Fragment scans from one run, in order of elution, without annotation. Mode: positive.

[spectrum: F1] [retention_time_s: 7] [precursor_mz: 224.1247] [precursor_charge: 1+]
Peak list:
77.0370=1000 51.0222=662 91.0527=588 65.0357=203
66.0384=161 52.0276=155 140.0523=81 78.0429=73
92.0610=60
END

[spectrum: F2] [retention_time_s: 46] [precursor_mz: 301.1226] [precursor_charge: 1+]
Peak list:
80.0462=1000 55.0517=660 130.0597=568 229.0633=530
120.0460=381 104.0428=333 116.9143=303 158.0871=261
100.9231=182 81.9423=162 77.0356=152 225.0630=140
184.8363=136
END

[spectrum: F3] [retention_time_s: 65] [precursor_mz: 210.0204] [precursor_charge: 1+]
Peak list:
65.0307=1000 51.0166=210 68.9720=193 66.0332=103
137.9992=102 136.0059=86 77.0294=83 92.0373=63
107.9873=56 108.9991=49 52.0126=41 109.9846=40
51.0399=40
END

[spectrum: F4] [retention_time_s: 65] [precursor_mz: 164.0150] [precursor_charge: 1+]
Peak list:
65.0297=1000 51.0180=620 68.9699=599 56.9737=357
69.9773=205 75.0137=202 66.0142=198 55.9264=163
70.9668=125 67.0099=104 92.9684=79 50.0090=75
81.9491=68 52.0251=53 55.0118=50 52.0076=46
END

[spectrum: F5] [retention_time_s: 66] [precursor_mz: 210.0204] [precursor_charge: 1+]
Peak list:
65.0316=1000 51.0166=209 68.9722=161 108.9967=145
63.0165=122 66.0413=119 77.0289=117 136.0046=97
78.0231=96 115.0387=74 92.0371=73 58.9877=68
70.0570=64 67.0366=53 110.0022=45 93.0403=45
50.0089=43 67.0484=40
END

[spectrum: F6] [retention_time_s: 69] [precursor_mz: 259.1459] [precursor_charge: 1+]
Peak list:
71.0516=1000 55.0480=990 88.0105=545 56.0305=505
72.9872=270 59.9817=204 53.0159=152 85.9944=115
133.0446=95 53.9696=83 55.0113=67 55.0208=63
58.9870=59 89.0164=55 60.9903=43
END

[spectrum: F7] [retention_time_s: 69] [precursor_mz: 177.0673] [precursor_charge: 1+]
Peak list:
72.9880=1000 51.0159=471 56.0293=354 55.0208=343
71.9837=293 66.0371=214 57.0383=189 59.9813=178
68.0015=178 56.0442=101 65.0286=88 75.9813=67
50.0074=60 71.0538=58
END

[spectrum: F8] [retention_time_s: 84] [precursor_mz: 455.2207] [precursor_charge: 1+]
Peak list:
131.0821=1000 91.0588=706 147.0779=694 158.1010=549
149.0820=499 219.0032=484 55.0532=441 129.0351=437
71.0580=435 69.0340=419 151.0745=391 154.1532=325
99.0438=288 133.0284=273 97.0613=256 193.0824=238
61.0261=210 338.0739=203 54.0399=201 119.0815=183
137.0556=173 138.0965=167 143.0842=162 111.0380=162
136.0806=162 211.1130=159 205.0628=136 167.0506=125
120.0909=124 87.0028=117
END

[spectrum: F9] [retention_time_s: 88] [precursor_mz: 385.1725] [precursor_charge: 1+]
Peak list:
79.0197=1000 145.0369=602 129.0096=335 71.0160=296
198.0381=285 128.0079=246 55.0286=224 78.0095=214
118.9697=213 224.0475=212 86.0274=202 106.0199=192
95.0449=183 144.0180=180 141.0169=174 155.0362=171
309.9556=161 202.9991=152 105.0256=144 119.9377=141
181.0260=130 94.0247=129 80.0237=128 148.0106=128
60.9822=122 300.0303=105 107.0043=91 232.0028=90
175.0289=88 68.9647=87 156.9666=82 161.9553=71
174.0105=67 182.0217=66 228.0147=53 70.0020=49
END

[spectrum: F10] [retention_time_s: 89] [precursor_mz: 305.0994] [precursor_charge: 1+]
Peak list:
115.0064=1000 77.0069=795 127.0007=775 102.0049=755
128.0088=546 130.9938=485 125.9991=420 89.0014=419
117.9919=366 103.0120=357 75.9989=296 138.9968=284
52.9803=283 112.9900=277 129.9899=272 92.0158=258
78.0151=256 116.0147=256 65.0128=252 90.0076=232
67.0266=215 190.9951=206 91.0173=199 68.9681=181
116.9852=181 104.9945=180 132.9677=162 100.9979=159
62.9979=159 74.9958=156 157.9693=151 135.0177=149
148.0168=149 114.9791=144 79.0227=139 69.9705=138
END

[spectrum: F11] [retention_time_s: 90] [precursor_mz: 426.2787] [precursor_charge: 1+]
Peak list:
59.0424=1000 196.0449=827 120.0686=795 91.0491=765
69.0612=751 130.0463=713 195.0675=515 74.9278=451
65.0309=442 55.0100=419 322.0928=363 121.0851=345
57.0255=333 133.0909=324 213.0795=306 79.0432=279
105.0606=270 117.0597=269 150.0605=255 70.0592=247
159.0797=226 106.0545=219 92.0484=195 55.0508=190
142.0658=150
END

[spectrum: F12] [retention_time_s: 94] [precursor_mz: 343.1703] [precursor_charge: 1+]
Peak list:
99.0479=1000 163.0155=589 130.0478=567 55.0476=486
142.0422=338 257.0797=63
END

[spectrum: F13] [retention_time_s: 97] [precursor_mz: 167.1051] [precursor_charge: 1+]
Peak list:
51.0008=1000 65.0115=441 77.0046=426 88.9997=277
149.9825=239 80.9990=138 86.9728=125 62.9955=105
54.9959=91 87.9847=61 70.9812=54
END

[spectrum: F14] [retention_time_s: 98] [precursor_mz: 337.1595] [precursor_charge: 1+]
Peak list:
121.0499=1000 182.0640=618 79.0441=605 181.0542=600
81.0588=487 77.0314=290 91.0432=289 105.0574=254
115.0327=251 55.0455=214 88.0103=202 101.0248=186
167.0503=181 67.0437=162 155.0577=153 195.0646=145
196.0791=119 181.9976=115 141.0507=101 116.0429=84
129.0518=81 168.0484=79 128.0327=79 165.0521=66
129.0401=63 156.0785=60 69.0655=57 180.0523=56
78.0342=48
END

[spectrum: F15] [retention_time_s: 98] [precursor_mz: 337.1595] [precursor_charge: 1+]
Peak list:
121.0484=1000 77.0280=837 181.0552=780 167.0737=633
72.9290=583 153.0494=573 117.0517=557 116.0401=549
92.0371=446 154.0517=387 105.0576=364 79.0306=357
165.0474=351 139.0349=322 182.0627=318 196.0699=315
57.0533=311 193.0734=307 168.0694=306 151.0333=301
79.0435=295 195.0463=294 56.0536=290 224.0918=289
67.0488=255 143.0728=237 153.0227=235 156.0257=210
107.0352=199 130.0599=192 195.0632=156 65.0322=153
127.0456=115 196.0860=85 128.0413=47
END

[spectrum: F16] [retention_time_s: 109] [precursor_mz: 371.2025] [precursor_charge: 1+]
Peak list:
91.0538=1000 79.0508=652 118.0714=626 143.0876=497
155.0800=488 165.0640=439 107.0849=423 211.9256=339
129.0663=313 166.0726=294 67.0537=293 132.0441=277
142.0748=274 127.0513=267 211.1458=254 179.0855=231
141.0592=212 180.0877=186 77.0363=177 78.0399=168
250.1727=147 181.1040=145 211.1631=107 93.0685=107
END

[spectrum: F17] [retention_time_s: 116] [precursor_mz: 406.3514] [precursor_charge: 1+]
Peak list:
70.0566=1000 57.0630=350 58.0589=228 59.0292=127
61.0198=104 86.0856=92 56.0449=89 71.0599=88
68.0414=82 69.0616=78 72.0714=75 82.0558=73
84.0735=73 88.0655=70 54.0264=69 59.0555=63
55.0464=43 102.0914=43
END

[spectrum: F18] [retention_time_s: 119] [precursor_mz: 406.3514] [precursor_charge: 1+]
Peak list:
70.0560=1000 57.0610=411 88.0621=201 55.0458=168
56.0394=78 73.0779=53 71.0743=52 86.0475=50
58.0585=47 237.0945=44
END

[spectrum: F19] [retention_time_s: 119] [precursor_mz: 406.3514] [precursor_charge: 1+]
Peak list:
70.0578=1000 57.0631=507 102.0783=126 88.0637=118
58.0579=117 82.0564=113 328.3541=99 67.0474=72
56.0460=59 132.1040=51 55.0481=46 86.0852=45
68.0419=44
END

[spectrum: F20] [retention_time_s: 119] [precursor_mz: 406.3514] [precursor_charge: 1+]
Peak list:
70.0570=1000 57.0638=395 88.0659=279 55.0338=212
58.0582=165 102.0823=126 72.0712=106 56.0480=103
79.0434=68 219.1084=63 83.0584=60 68.0471=56
58.0473=56 82.0529=52 71.0780=47 55.0485=47
END

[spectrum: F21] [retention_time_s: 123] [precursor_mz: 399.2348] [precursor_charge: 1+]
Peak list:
55.0467=1000 97.0076=450 179.0682=370 84.0352=53
END

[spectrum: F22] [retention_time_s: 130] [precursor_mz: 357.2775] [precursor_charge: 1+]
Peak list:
67.0263=1000 91.0168=689 55.0319=645 81.0368=544
93.0311=493 79.0209=490 105.0268=387 77.0086=271
95.0461=250 107.0417=203 92.0189=119 119.0366=113
106.0321=84 131.0293=84 53.0161=82 80.0251=74
69.0409=69 57.0092=68 56.0338=66 117.0213=56
121.0486=56 145.0451=53 127.0052=51 143.0266=51
85.0291=50 72.9082=44 129.0153=40
END

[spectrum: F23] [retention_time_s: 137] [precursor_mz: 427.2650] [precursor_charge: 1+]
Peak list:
93.0578=1000 107.0692=611 184.0925=596 91.0471=590
81.0588=496 57.0644=417 154.0465=391 342.1700=387
69.0341=367 341.1525=292 79.0461=262 251.1362=153
339.1311=54
END

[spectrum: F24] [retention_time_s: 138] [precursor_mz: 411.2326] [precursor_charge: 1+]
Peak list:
55.0474=1000 119.0721=584 77.0273=566 121.0511=412
97.0608=402 315.1092=390 116.0325=365 81.0593=315
184.0702=311 91.0396=302 79.0442=285 93.0584=265
94.0327=207 213.9474=196 67.0470=196 129.0560=195
206.0629=194 117.0363=193 313.0874=155 143.0671=122
147.0389=104 338.0941=98 308.1364=78 380.1744=75
END

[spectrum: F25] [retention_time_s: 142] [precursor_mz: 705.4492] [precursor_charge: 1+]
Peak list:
62.9815=1000 205.0797=952 104.9908=161 67.0525=67
94.0703=45
END

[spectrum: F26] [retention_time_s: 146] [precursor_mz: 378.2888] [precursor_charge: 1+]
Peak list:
167.0710=1000 184.0966=701 168.0767=452 55.0532=344
107.0602=265 93.0560=193 183.0918=188 195.0881=157
119.0576=98 185.0971=98 92.0471=90 169.0829=89
108.0662=85 118.0507=50 117.0441=47 65.0344=43
130.0633=42
END

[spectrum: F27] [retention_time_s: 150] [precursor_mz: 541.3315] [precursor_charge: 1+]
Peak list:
198.1614=1000 341.2575=348 514.4064=317 355.2739=267
170.1237=266 342.2712=263 528.4291=215 484.3570=195
171.1340=188 132.1019=184 371.3109=173 123.1071=170
158.1317=165 60.0899=159 174.1544=156 356.2921=153
156.1030=146 102.1061=135 497.3768=132 199.2561=126
98.1138=124 88.0914=109 316.2478=99 197.1673=99
513.4085=98 274.1611=98 134.1154=91 184.1367=86
121.0820=85 372.3058=84 130.0866=80 135.0949=80
483.3481=75 529.4310=72 157.1156=70 59.0572=69
END

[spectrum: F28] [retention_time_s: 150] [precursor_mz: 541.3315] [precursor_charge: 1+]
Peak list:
158.1221=1000 198.1653=987 355.2796=910 528.4233=707
371.3102=682 498.3759=627 184.1422=585 514.4072=584
499.3672=557 484.3510=533 82.0809=513 356.2820=486
70.0775=469 147.0990=402 442.2860=380 316.2456=369
486.3614=356 326.2391=350 313.2213=343 211.1724=338
331.1996=331 446.1782=327 313.1792=318 357.2891=315
174.1526=312 341.3026=296 157.1147=292 293.2086=286
315.2473=272 147.1215=257 334.2103=249 139.0614=247
107.1016=242 67.0641=230 131.1049=230 224.1792=229
END

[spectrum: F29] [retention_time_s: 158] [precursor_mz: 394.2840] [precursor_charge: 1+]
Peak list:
183.0718=1000 93.0472=861 107.0489=638 184.0774=623
55.0499=446 108.0507=231 134.0317=230 92.0388=214
167.0504=202 65.0327=200 168.0586=189 106.0404=176
181.0558=124 211.0662=112 133.0234=105 169.0680=101
129.0534=89 185.0804=85 166.0477=66 143.0544=64
109.0578=63 154.0476=63 156.0638=62 63.0151=58
120.0679=56 182.0605=53 80.0432=51 109.0468=47
130.0527=47 133.0621=47 186.0656=44 83.0753=44
84.0786=43 135.0761=42 57.0668=42
END

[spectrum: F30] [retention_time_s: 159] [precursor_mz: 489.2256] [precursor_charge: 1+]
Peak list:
105.0692=1000 79.0525=206 77.0369=163 106.0713=116
103.0529=62 119.0485=57 91.0532=47
END

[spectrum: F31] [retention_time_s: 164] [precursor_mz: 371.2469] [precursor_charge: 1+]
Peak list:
339.1834=1000 340.1875=290 184.1100=132 157.0871=125
325.1673=99 182.0953=77 158.0944=55
END

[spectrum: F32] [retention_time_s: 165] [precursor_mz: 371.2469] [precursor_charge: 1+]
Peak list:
339.1846=1000 340.1863=311 184.1084=189 157.0861=171
182.0952=99 158.0933=59 341.1929=49 326.1601=48
156.0789=47 323.1480=47 159.0934=41
END

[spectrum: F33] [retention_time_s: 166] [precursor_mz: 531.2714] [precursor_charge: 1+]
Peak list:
119.0848=1000 91.0530=161 105.0690=111 120.0863=86
133.0620=70 79.0532=59 104.0615=55 117.0676=47
77.0368=40
END

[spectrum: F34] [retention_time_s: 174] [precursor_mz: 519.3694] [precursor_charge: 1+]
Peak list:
57.0697=1000 250.0628=824 156.0201=323 251.0618=135
174.0285=134 147.1140=100 77.0378=79 157.0236=43
END

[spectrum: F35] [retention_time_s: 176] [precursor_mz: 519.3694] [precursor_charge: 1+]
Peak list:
57.0692=1000 250.0589=681 156.0214=348 251.0659=137
147.1176=128 77.0360=117 91.0521=75 174.0341=66
174.1327=50 130.0629=49 105.0668=48 51.0206=47
92.0527=41
END

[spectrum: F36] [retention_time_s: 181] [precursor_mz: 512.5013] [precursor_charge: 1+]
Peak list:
57.0798=1000 70.0773=527 88.0917=175 71.0978=121
67.0655=119 55.0638=111 58.0739=82 69.0803=70
95.0992=68 83.0974=53 81.0840=48 73.0405=43
END

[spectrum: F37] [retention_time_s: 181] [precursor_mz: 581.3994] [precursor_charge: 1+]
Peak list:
57.0797=1000 70.0776=600 69.0808=349 71.0991=308
88.0903=256 55.0627=203 106.1032=149 73.0417=147
93.0848=135 81.0833=121 85.1153=115 58.0752=93
72.0966=91 67.0651=82 95.1019=80 151.1684=75
146.1403=74 79.0658=74 289.1852=69 102.1100=64
313.1777=62 109.1194=59 68.0713=58 373.2842=55
198.1623=54 135.1431=52 183.1208=52 86.1138=49
199.1647=49 87.1169=47 59.0600=45 184.1405=45
226.1918=42 80.0624=41 178.1953=41
END

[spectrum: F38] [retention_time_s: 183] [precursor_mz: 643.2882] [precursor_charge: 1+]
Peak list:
86.1068=1000 174.1581=898 55.0632=872 69.0773=702
121.1175=529 255.2301=478 210.1430=422 175.1521=408
70.0760=398 215.2036=367 99.0588=341 249.1763=328
555.5048=320 236.1645=311 225.1831=311 301.2004=275
183.1372=273 132.0997=266 268.2297=266 57.0778=265
376.2733=265 69.0881=256 529.7866=220 258.1496=187
518.3241=180 134.1189=152 357.2750=140 256.3023=67
270.2611=47
END

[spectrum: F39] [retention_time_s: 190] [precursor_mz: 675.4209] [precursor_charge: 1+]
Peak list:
174.1309=1000 57.0683=969 135.0786=471 157.0868=408
83.0824=407 341.1959=356 77.0139=337 173.1185=291
69.0334=283 263.1172=269 317.1867=267 157.0607=252
108.1352=246 120.0851=239 56.0562=217 350.1452=182
348.2415=162 347.2580=160 83.0485=149 170.0634=131
198.1202=125 170.1040=105 223.1395=54 405.0081=53
396.2396=49
END

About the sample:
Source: Antarctic bacteria
Acquired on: Agilent QTOF
This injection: medium: CGA
Project: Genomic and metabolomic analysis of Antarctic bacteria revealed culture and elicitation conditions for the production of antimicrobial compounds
